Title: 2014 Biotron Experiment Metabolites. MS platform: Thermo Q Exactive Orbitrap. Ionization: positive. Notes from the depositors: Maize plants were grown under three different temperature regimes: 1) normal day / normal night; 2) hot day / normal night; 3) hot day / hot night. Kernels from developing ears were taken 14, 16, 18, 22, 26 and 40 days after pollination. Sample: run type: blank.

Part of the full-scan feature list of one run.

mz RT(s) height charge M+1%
185.0234 58 5.7e5 - -
82.0272 58 5.0e5 - -
162.0077 59 9.4e5 - -
119.0821 59 8.8e5 1 4
159.0133 60 5.7e5 1 6
102.0345 61 1.1e6 - -
168.0136 63 5.6e5 - -
153.9980 67 4.8e5 - -
102.0345 72 7.2e5 - -
99.5318 78 1.3e6 - -
182.9853 80 1.7e6 - -
90.5266 98 1.9e6 - -
102.0345 98 1.1e6 - -
88.0239 129 1.2e6 - -
102.0345 136 6.1e5 - -
102.0345 148 7.9e5 - -
102.0345 169 5.8e5 - -
141.9590 173 1.9e6 - -
102.0346 177 9.0e5 - -
102.9709 195 2.0e6 - -
102.0345 200 7.2e5 - -
122.0196 207 5.1e5 - -
102.0345 210 7.1e5 - -
79.0187 220 1.2e6 - -
102.0346 220 1.2e6 - -
150.0144 224 7.2e5 - -
102.9709 243 2.2e6 - -
99.0040 259 5.8e5 - -
98.9849 260 6.4e5 - -
130.9655 260 5.9e5 - -
139.9825 260 1.5e6 - -
118.9431 264 1.4e6 - -
126.9986 268 1.0e6 - -
184.9858 268 7.1e5 - -
144.9613 268 7.1e5 - -
159.9695 270 3.3e6 - -
136.9535 272 2.2e6 - -
102.9709 273 2.3e6 - -
120.9814 274 2.6e6 - -
164.9483 278 7.7e5 - -
166.9865 279 9.8e5 1 2
171.9921 280 7.5e5 - -
148.9760 281 2.0e6 - -
158.9616 292 2.4e6 - -
176.9720 292 1.1e6 - -
200.9724 292 9.7e5 - -
135.9456 292 7.2e5 - -
186.9565 292 7.2e5 - -
153.9562 292 6.6e5 - -
159.9694 292 7.4e6 1 3
99.5317 292 3.2e6 - -
88.0239 292 2.1e6 - -
113.0239 292 5.9e5 1 5
84.9605 293 7.6e5 - -
99.0040 293 7.3e5 - -
116.9667 293 2.0e6 - -
126.9986 293 1.0e6 - -
118.9431 296 1.6e6 1 2
136.9535 297 2.2e6 - -
148.9760 305 2.0e6 - -
144.9614 305 7.4e5 - -
164.9484 313 7.7e5 - -
120.9813 315 2.7e6 1 1
102.9709 323 2.3e6 1 1
140.0684 328 1.9e6 - -
171.9921 328 7.2e5 - -
166.9865 329 1.0e6 - -
162.0076 329 5.0e5 - -
143.9970 337 2.7e6 - -
122.0196 350 7.7e5 1 3
118.0867 350 2.1e6 - -
122.5476 351 5.6e5 - -
122.5476 353 6.8e5 - -
150.0145 354 1.3e6 - -
182.9853 356 4.4e6 1 4
139.9825 357 2.5e6 1 2
102.0345 362 3.6e6 1 1
83.0611 362 3.7e6 - -
81.5211 362 5.9e5 - -
81.5211 365 6.2e5 - -
99.5318 365 3.7e6 - -
81.5211 369 6.1e5 - -
102.0344 370 5.7e6 - -
158.9616 371 9.4e5 - -
158.0032 371 5.2e5 1 4
83.0611 371 4.8e6 - -
102.0344 374 6.9e6 - -
83.0611 374 7.0e6 - -
90.5266 375 5.1e6 - -
81.5211 375 8.3e5 - -
81.5211 378 8.9e5 - -
102.0344 378 6.7e6 - -
81.5211 380 9.1e5 - -
90.5266 381 4.7e6 - -
83.0612 382 8.7e6 - -
99.5318 382 3.6e6 - -
98.5128 382 2.0e6 - -
81.5211 384 1.0e6 - -
90.5266 385 4.9e6 - -
81.5212 388 1.1e6 - -
102.0344 389 8.8e6 - -
81.5212 391 1.1e6 - -
81.5211 394 1.2e6 - -
83.0612 395 7.0e6 - -
81.5212 399 1.3e6 - -
83.0612 399 7.2e6 - -
102.0344 400 1.2e7 - -
90.5266 400 4.7e6 - -
190.9932 405 6.4e5 - -
81.5211 405 1.5e6 - -
83.0612 406 9.3e6 - -
81.5212 407 1.6e6 - -
194.1180 408 7.0e5 - -
90.5266 408 4.6e6 - -
83.0611 408 9.0e6 - -
81.5211 411 1.6e6 - -
217.1050 412 5.5e5 1 9
90.5266 413 4.5e6 - -
83.0611 416 9.1e6 - -
90.5266 416 4.2e6 - -
90.5266 419 4.3e6 - -
83.0611 420 9.1e6 - -
90.5266 420 4.3e6 - -
81.5211 421 1.8e6 - -
162.9982 422 1.2e6 1 4
83.0612 423 9.8e6 - -
90.5266 423 4.2e6 - -
83.0611 427 9.4e6 - -
90.5266 428 4.2e6 - -
81.5211 428 1.9e6 - -
83.0612 428 1.0e7 - -
157.0837 430 5.0e6 1 7
135.1020 430 3.7e6 1 6
145.0356 430 2.7e6 - -
81.5212 430 1.8e6 - -
180.1598 430 9.3e5 - -
152.1284 430 5.7e5 1 8
90.5266 431 4.2e6 - -
239.1488 432 6.1e5 1 10
83.0612 432 1.0e7 - -
261.1306 432 1.1e6 1 11
284.2070 432 6.6e5 1 13
256.1755 432 5.2e5 1 12
102.0344 434 1.7e7 - -
90.5266 434 4.2e6 - -
81.5211 434 2.0e6 - -
173.0304 434 1.6e6 - -
110.5224 434 5.0e5 - -
89.5073 435 5.4e5 - -
81.5211 439 2.0e6 - -
90.5266 440 3.9e6 - -
83.0612 443 1.0e7 - -
90.5266 443 3.9e6 - -
110.5223 445 5.3e5 - -
102.0344 447 2.0e7 - -
90.5266 447 4.0e6 - -
305.1572 447 9.9e5 1 13
300.2013 447 9.8e5 1 12
154.9904 447 6.0e5 1 5
89.5073 447 5.4e5 - -
83.0612 448 1.1e7 - -
110.5223 449 5.1e5 - -
110.5222 451 5.1e5 - -
114.0919 452 1.4e6 - -
199.9880 452 1.2e6 - -
90.5266 458 3.6e6 - -
81.5212 458 2.4e6 - -
344.2286 459 6.2e5 1 17
110.5222 460 5.0e5 - -
123.0492 460 4.8e5 - -
90.5267 461 3.7e6 - -
110.5223 461 5.1e5 - -
102.0344 461 2.2e7 - -
81.5212 461 2.5e6 - -
89.5073 461 5.9e5 - -
171.0993 463 1.8e6 1 7
90.5266 463 3.6e6 - -
149.1176 463 9.1e5 1 8
110.5222 463 5.4e5 - -
89.5073 465 5.4e5 - -
90.5266 466 3.4e6 - -
89.5073 466 5.5e5 - -
81.5211 468 2.6e6 - -
112.0184 468 6.2e5 - -
123.0492 468 6.0e5 - -
110.5222 468 5.5e5 - -
158.0965 469 6.8e5 1 10
102.0344 470 2.2e7 - -
90.5266 470 3.4e6 - -
81.5212 470 2.4e6 - -
81.5211 474 2.5e6 - -
102.0344 474 2.3e7 - -
110.0207 474 7.7e6 - -
123.0492 474 9.8e5 - -
89.5073 474 6.3e5 - -
110.5222 474 6.0e5 - -
83.0612 476 1.3e7 - -
89.5073 476 5.3e5 - -
102.0344 477 2.1e7 - -
110.5222 479 5.9e5 - -
